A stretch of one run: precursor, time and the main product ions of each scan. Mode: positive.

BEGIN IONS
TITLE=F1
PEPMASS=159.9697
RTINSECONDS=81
89.040 12
116.050 21
144.045 100
145.049 13
154.044 6
END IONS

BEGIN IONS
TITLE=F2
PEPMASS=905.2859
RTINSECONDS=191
472.222 5
478.113 4
524.986 4
905.287 100
END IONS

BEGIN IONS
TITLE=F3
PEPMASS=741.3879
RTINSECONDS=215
227.058 5
229.049 1
245.071 8
246.077 2
263.081 13
297.125 2
343.088 3
353.100 2
361.067 1
361.099 2
369.067 5
387.073 18
388.080 5
415.166 28
416.165 5
417.171 1
433.176 2
537.154 2
555.150 2
557.175 5
566.281 1
741.388 100
END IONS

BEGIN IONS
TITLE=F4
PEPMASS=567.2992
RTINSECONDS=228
84.079 5
89.059 5
129.106 4
133.088 9
167.070 7
252.077 4
293.170 5
323.139 6
325.159 5
369.063 8
383.180 4
387.070 9
405.113 4
413.110 5
564.291 13
564.789 13
565.168 4
565.289 14
567.299 100
END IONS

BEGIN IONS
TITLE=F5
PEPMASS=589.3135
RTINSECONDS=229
133.086 3
137.062 2
147.045 3
151.040 2
155.072 3
173.078 2
194.081 2
249.037 2
287.151 3
291.153 2
305.171 3
317.097 2
329.133 3
393.212 2
437.234 2
481.270 2
526.284 2
547.254 2
586.306 21
586.807 14
587.307 8
589.311 100
END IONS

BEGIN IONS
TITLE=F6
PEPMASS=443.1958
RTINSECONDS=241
142.086 12
145.029 7
147.117 5
150.089 5
160.098 21
177.055 16
209.082 6
223.066 21
241.075 78
242.075 7
255.120 5
259.085 100
260.091 9
277.096 88
278.099 11
295.106 6
302.205 15
372.240 5
440.289 5
441.248 5
441.290 5
443.197 13
END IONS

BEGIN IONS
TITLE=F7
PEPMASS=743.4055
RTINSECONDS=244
113.060 4
115.084 4
133.086 22
177.054 5
331.175 7
355.174 4
367.209 5
429.096 5
435.105 4
477.200 5
519.143 4
525.288 4
740.406 14
740.894 21
741.399 8
743.402 100
END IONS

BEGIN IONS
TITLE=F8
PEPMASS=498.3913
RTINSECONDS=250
109.064 5
112.075 8
131.120 6
135.076 6
140.144 9
149.060 6
153.021 5
157.104 5
164.082 5
181.089 11
185.057 5
199.180 12
207.097 6
211.091 5
237.111 6
269.140 5
295.155 6
439.356 12
443.146 6
495.258 5
495.288 6
498.393 100
END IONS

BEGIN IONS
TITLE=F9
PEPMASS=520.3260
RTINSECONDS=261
101.061 4
137.059 2
138.064 2
153.088 2
159.120 4
163.075 2
181.085 3
201.088 2
267.100 2
271.089 2
271.166 2
294.031 2
322.061 2
325.092 2
384.255 5
392.088 2
402.264 4
420.276 4
477.120 7
517.279 3
518.275 2
520.327 100
END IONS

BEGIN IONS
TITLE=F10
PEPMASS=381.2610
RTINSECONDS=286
95.083 5
108.089 9
121.101 5
123.042 12
125.061 7
145.101 6
181.082 5
193.086 7
195.096 6
209.081 8
219.135 5
223.092 9
251.096 7
269.103 5
305.134 5
362.267 10
379.177 5
379.239 18
381.260 100
END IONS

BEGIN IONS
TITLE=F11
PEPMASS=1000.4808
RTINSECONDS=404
111.044 21
130.050 15
179.177 15
194.083 9
209.023 17
212.163 13
213.151 13
231.157 19
296.184 12
314.194 9
324.178 12
342.191 100
343.194 15
360.201 13
452.228 33
453.228 11
470.243 28
520.361 14
521.368 9
618.335 11
728.372 22
729.378 8
END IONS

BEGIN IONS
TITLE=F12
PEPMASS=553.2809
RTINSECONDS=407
123.041 2
123.083 2
223.096 1
237.112 2
448.230 1
449.231 2
453.262 3
454.265 2
465.232 4
495.273 4
507.246 2
521.255 3
522.224 1
522.265 3
523.272 21
524.276 12
525.287 4
526.294 2
535.276 3
551.266 38
551.355 2
553.282 100
END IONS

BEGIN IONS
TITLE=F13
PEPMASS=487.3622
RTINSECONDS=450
123.041 12
191.065 4
195.097 3
209.077 10
237.111 4
295.162 3
485.257 3
487.361 100
END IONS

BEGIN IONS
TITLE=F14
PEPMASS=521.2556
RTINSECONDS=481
113.058 3
123.042 5
125.021 2
137.059 3
158.966 2
175.101 3
181.088 3
195.099 4
209.075 3
449.269 3
462.243 3
463.229 3
493.256 5
503.241 2
519.269 10
519.363 3
519.397 3
521.254 100
END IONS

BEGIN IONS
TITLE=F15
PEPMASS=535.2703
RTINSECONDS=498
123.041 1
193.088 1
225.043 1
285.014 2
286.012 2
355.068 3
434.248 1
435.223 2
435.255 5
436.258 4
437.269 2
447.217 5
449.239 2
463.280 1
464.271 1
506.233 3
507.279 12
508.281 4
509.292 5
510.293 2
533.256 2
535.270 100
END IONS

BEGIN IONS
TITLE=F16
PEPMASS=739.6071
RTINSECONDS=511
123.039 5
165.054 8
183.070 5
194.096 6
195.061 5
197.080 7
211.097 6
219.135 6
223.094 12
237.110 15
253.105 7
269.134 5
309.133 5
309.167 5
325.157 10
381.299 100
382.302 22
383.193 5
385.181 10
385.233 8
395.168 5
431.273 5
END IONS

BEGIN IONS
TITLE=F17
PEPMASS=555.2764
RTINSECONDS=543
123.042 29
123.082 11
137.059 14
165.050 11
179.070 21
181.082 25
193.084 22
195.100 16
197.079 28
209.079 20
237.111 37
239.088 13
251.121 12
293.138 21
295.152 21
309.167 15
311.145 16
367.213 16
425.214 11
553.309 14
553.381 100
555.279 17
END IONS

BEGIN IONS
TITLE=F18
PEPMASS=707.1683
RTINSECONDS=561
123.044 3
137.057 4
177.087 2
179.105 2
195.098 3
197.077 5
205.084 2
223.096 6
255.127 2
265.104 3
271.117 2
295.151 3
311.147 6
329.154 3
351.174 3
356.072 3
367.173 3
387.195 3
397.180 2
401.177 3
705.365 3
707.168 100
END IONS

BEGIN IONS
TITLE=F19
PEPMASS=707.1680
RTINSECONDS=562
123.041 10
137.058 11
181.085 4
193.086 5
195.103 5
197.083 7
209.079 5
211.095 6
219.102 4
237.111 9
283.116 5
293.135 4
295.150 4
307.154 5
323.146 5
329.158 5
357.068 4
365.191 4
385.180 6
705.333 5
705.384 4
707.169 100
END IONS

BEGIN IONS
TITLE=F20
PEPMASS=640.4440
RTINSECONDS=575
123.042 6
137.057 6
177.091 4
181.082 5
193.082 4
195.099 4
197.079 5
209.077 6
237.109 9
238.114 4
267.117 3
279.156 3
295.151 9
311.149 3
323.147 5
325.165 4
329.159 4
337.159 4
341.155 4
343.171 4
353.195 4
640.444 100
END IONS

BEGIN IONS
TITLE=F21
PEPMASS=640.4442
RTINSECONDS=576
123.042 14
137.059 10
177.088 5
179.067 4
181.083 6
195.099 5
197.078 9
209.077 7
223.090 5
235.132 4
237.111 14
239.126 4
251.123 6
293.139 4
295.155 6
323.148 4
329.160 5
337.163 4
353.193 5
369.187 7
397.183 4
640.443 100
END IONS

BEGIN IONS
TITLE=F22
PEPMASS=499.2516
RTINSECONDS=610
121.062 18
123.041 65
137.058 23
177.087 21
179.067 22
181.083 48
193.084 22
195.099 53
197.079 28
209.079 19
223.094 21
235.130 32
237.110 100
251.127 38
255.120 21
267.123 16
295.154 31
309.167 19
311.147 21
367.177 17
369.188 20
497.271 24
END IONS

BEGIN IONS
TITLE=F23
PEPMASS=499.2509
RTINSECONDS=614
123.042 95
137.058 23
158.964 20
177.089 25
179.068 49
181.083 61
193.085 21
195.101 47
197.078 26
209.078 23
223.093 27
235.129 39
237.110 100
251.126 33
253.107 27
255.120 27
295.153 47
309.166 35
311.153 22
325.162 28
369.188 27
497.269 30
END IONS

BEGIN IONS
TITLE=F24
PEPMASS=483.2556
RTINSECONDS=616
123.042 69
124.045 17
137.057 20
163.074 21
179.069 48
181.083 48
193.084 34
195.100 58
197.078 27
209.077 25
223.093 35
235.131 38
237.109 99
251.123 22
293.135 44
295.153 100
309.130 22
351.177 26
353.194 27
481.245 34
481.270 29
483.261 34
END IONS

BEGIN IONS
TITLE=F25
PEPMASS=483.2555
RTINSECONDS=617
123.042 43
137.057 24
163.072 17
177.088 23
179.070 20
179.104 24
181.084 46
193.083 20
195.100 29
209.078 26
209.118 18
223.093 28
235.130 29
237.111 100
238.115 18
251.122 26
253.143 18
295.153 44
351.181 19
353.193 21
481.247 18
483.250 22
END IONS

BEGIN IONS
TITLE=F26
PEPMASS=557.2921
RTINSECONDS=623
123.041 74
137.056 36
177.089 22
179.070 26
181.083 85
193.083 37
195.100 40
197.077 36
209.079 35
211.096 32
237.110 100
251.126 51
253.105 26
253.140 26
255.119 29
295.151 73
309.167 22
311.144 50
353.195 21
369.187 22
555.280 28
557.291 45
END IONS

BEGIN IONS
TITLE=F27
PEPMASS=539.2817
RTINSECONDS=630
123.042 84
137.057 21
163.075 20
179.068 25
181.083 56
195.099 44
197.079 23
200.951 23
209.077 25
223.095 28
235.130 39
237.111 100
251.125 30
279.120 23
282.281 24
293.137 22
295.151 81
309.167 22
351.179 26
537.266 32
537.297 29
539.281 39
END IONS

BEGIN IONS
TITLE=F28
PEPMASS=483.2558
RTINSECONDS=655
121.062 17
123.043 78
137.057 23
177.090 19
179.069 39
181.083 59
193.083 29
195.100 29
197.079 22
209.078 25
221.115 17
223.095 41
235.129 38
237.109 100
238.115 21
251.128 34
293.135 20
295.152 65
351.178 21
353.196 28
481.245 22
483.257 27
END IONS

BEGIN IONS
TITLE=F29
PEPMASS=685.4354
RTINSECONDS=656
123.042 2
137.058 1
181.082 1
193.084 1
195.099 1
197.081 1
209.077 1
211.091 1
226.952 1
237.110 2
255.121 1
267.118 1
295.152 1
323.148 1
325.162 2
329.157 1
341.157 1
369.187 1
381.190 2
385.184 1
683.349 1
685.435 100
END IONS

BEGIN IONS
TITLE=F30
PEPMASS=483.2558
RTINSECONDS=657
121.063 18
123.042 66
137.059 33
165.053 19
179.068 35
181.085 66
193.084 34
195.099 53
197.079 20
209.078 38
223.094 31
235.130 27
237.109 100
238.115 22
239.087 18
251.128 32
277.141 20
295.153 79
351.177 24
353.193 28
481.271 22
483.257 34
END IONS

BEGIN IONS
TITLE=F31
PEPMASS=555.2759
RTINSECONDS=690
121.063 28
123.043 100
137.059 35
158.963 39
179.067 42
181.084 73
193.083 45
195.099 69
197.077 39
209.077 33
223.093 31
226.952 26
237.109 99
251.126 50
255.120 25
267.119 27
293.137 30
295.151 66
307.154 27
311.147 46
553.284 27
555.276 27
END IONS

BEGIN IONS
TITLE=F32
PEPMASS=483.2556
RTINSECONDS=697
123.042 58
137.057 27
163.073 15
177.087 15
179.070 27
181.085 45
193.084 26
195.098 43
197.077 15
209.078 26
209.113 18
223.095 35
235.131 33
237.110 100
251.125 29
255.119 19
293.138 15
295.152 62
309.166 15
351.178 19
481.236 15
483.254 37
END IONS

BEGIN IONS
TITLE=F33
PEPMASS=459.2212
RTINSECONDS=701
90.978 16
121.064 33
123.041 100
137.058 60
138.064 18
179.069 32
181.084 43
183.062 24
195.098 33
197.079 42
209.080 21
223.094 15
235.128 16
237.109 37
238.114 19
251.125 16
253.107 16
255.118 52
269.135 32
311.144 20
323.149 17
329.158 18
END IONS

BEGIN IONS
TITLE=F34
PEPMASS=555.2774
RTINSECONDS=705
123.042 67
137.058 40
179.068 22
181.083 69
193.083 30
195.101 72
197.078 34
209.078 37
223.093 22
226.952 19
235.128 30
237.111 100
251.127 26
253.142 18
255.120 24
293.138 17
295.151 56
309.165 29
311.146 38
369.185 19
423.201 16
553.297 24
END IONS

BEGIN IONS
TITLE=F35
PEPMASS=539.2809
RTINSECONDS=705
123.042 46
137.059 28
179.067 36
181.084 57
193.084 19
195.100 46
197.078 30
209.080 31
223.095 31
235.131 27
237.110 100
251.125 36
253.144 21
255.122 19
282.281 30
293.137 30
295.154 88
309.166 27
349.200 20
351.178 40
353.193 26
537.263 36
END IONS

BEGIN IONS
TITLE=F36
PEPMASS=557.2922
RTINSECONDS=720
123.043 100
137.058 63
158.965 52
177.089 31
179.068 57
181.084 79
193.084 43
195.099 79
197.079 48
209.081 56
223.095 35
226.951 51
237.110 94
251.124 37
253.141 30
255.121 33
267.119 29
295.151 66
309.168 28
311.147 37
555.316 35
557.293 45
END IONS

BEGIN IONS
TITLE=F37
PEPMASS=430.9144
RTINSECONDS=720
90.978 46
123.042 32
132.987 9
158.964 100
161.020 6
179.070 9
181.083 8
183.064 13
189.050 6
193.086 7
197.072 7
209.077 7
223.098 6
226.952 32
238.115 7
255.116 10
375.252 10
428.249 6
429.210 8
429.240 7
429.277 8
429.320 12
END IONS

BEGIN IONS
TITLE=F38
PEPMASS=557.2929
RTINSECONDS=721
123.042 100
137.056 36
163.072 24
179.069 29
181.083 59
193.084 37
195.100 39
197.078 32
209.078 26
223.095 22
226.952 36
237.110 89
239.125 22
251.126 40
253.105 21
253.140 23
255.119 23
295.152 59
311.145 28
369.187 23
555.279 32
557.287 42
END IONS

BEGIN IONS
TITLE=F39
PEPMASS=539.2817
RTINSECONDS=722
123.041 77
137.058 32
179.068 25
179.103 29
181.084 48
193.083 23
195.099 58
197.080 26
209.116 22
235.131 46
237.110 100
251.125 31
277.140 31
282.278 28
293.138 30
295.151 74
351.178 25
353.193 28
409.217 24
537.260 34
537.304 30
539.281 38
END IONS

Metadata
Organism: Rhinoceros unicornis
Acquired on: maXis
Study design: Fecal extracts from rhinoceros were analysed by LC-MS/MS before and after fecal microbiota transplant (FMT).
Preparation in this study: Fecal samples extracted with standard methanol extraction; Bruker maXis Impact QTOF, C18 reversed-phase UHPLC, positive polarity LC-MS/MS.
Method: maXis C18 UHPLC positive
Extract: methanol
Material: feces
Project: SD Zoo - Rhino FMT - Maxis
